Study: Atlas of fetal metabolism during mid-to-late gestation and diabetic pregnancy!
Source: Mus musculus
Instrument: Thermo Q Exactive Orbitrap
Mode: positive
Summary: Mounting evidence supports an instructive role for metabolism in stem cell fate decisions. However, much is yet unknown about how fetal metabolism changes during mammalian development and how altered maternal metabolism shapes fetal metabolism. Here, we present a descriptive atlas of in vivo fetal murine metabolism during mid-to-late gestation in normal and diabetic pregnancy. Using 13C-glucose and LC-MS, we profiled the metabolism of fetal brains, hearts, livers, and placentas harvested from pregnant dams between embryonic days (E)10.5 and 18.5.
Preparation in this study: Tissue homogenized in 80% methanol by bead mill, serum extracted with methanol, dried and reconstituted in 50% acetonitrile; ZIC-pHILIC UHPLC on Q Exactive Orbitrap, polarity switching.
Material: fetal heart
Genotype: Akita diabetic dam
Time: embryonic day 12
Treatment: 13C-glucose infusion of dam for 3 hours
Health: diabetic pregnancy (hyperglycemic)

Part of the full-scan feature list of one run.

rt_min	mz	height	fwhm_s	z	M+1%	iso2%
0.97	171.1055	5.3e3	54	-	-	-
0.97	224.0916	4.7e3	44	-	-	-
0.97	383.2045	4.6e3	31	-	-	-
0.97	128.0821	4.1e3	20	-	-	-
0.97	211.0673	4.1e3	24	-	-	-
1.03	461.1394	5.2e3	34	-	-	-
1.03	204.1600	5.1e3	21	-	-	-
1.03	210.0724	5.0e3	54	-	-	-
1.03	268.1544	4.3e3	20	-	-	-
1.09	274.1762	1.9e4	71	-	-	-
1.09	104.0595	5.8e3	37	-	-	-
1.09	173.1287	5.5e3	58	-	-	-
1.09	421.2001	5.2e3	47	-	-	-
1.09	404.1826	4.9e3	54	-	-	-
1.14	243.1378	5.6e3	41	-	-	-
1.14	104.0993	5.2e3	41	-	-	-
1.14	472.2091	4.5e3	13	-	-	-
1.20	212.1379	2.0e4	17	-	-	-
1.20	218.1025	5.4e3	58	-	-	-
1.50	814.5617	2.6e5	17	-	-	-
1.50	312.3260	2.5e5	16	-	-	-
1.59	890.4990	2.7e5	14	-	-	-
1.59	347.2906	2.6e5	22	-	-	-
1.63	280.1999	2.6e5	25	-	-	-
1.68	81.0696	2.6e5	17	-	-	-
1.68	257.1749	2.5e5	14	-	-	-
1.73	564.3642	2.6e5	22	-	-	-
1.73	183.1382	2.5e5	22	-	-	-
1.73	225.1485	2.3e5	14	-	-	-
1.77	226.2168	2.6e5	22	-	-	-
1.77	149.1327	2.3e5	19	-	-	-
1.77	530.3253	2.2e5	22	-	-	-
1.82	169.0861	2.5e5	25	-	-	-
1.86	211.1331	2.7e5	25	-	-	-
1.86	482.3247	2.6e5	14	-	-	-
1.86	185.1173	2.2e5	17	-	-	-
1.96	121.1015	2.6e5	17	-	-	-
1.96	173.1176	2.1e5	17	-	-	-
1.96	244.1548	2.0e5	12	-	-	-
1.96	186.1127	1.7e5	41	-	-	-
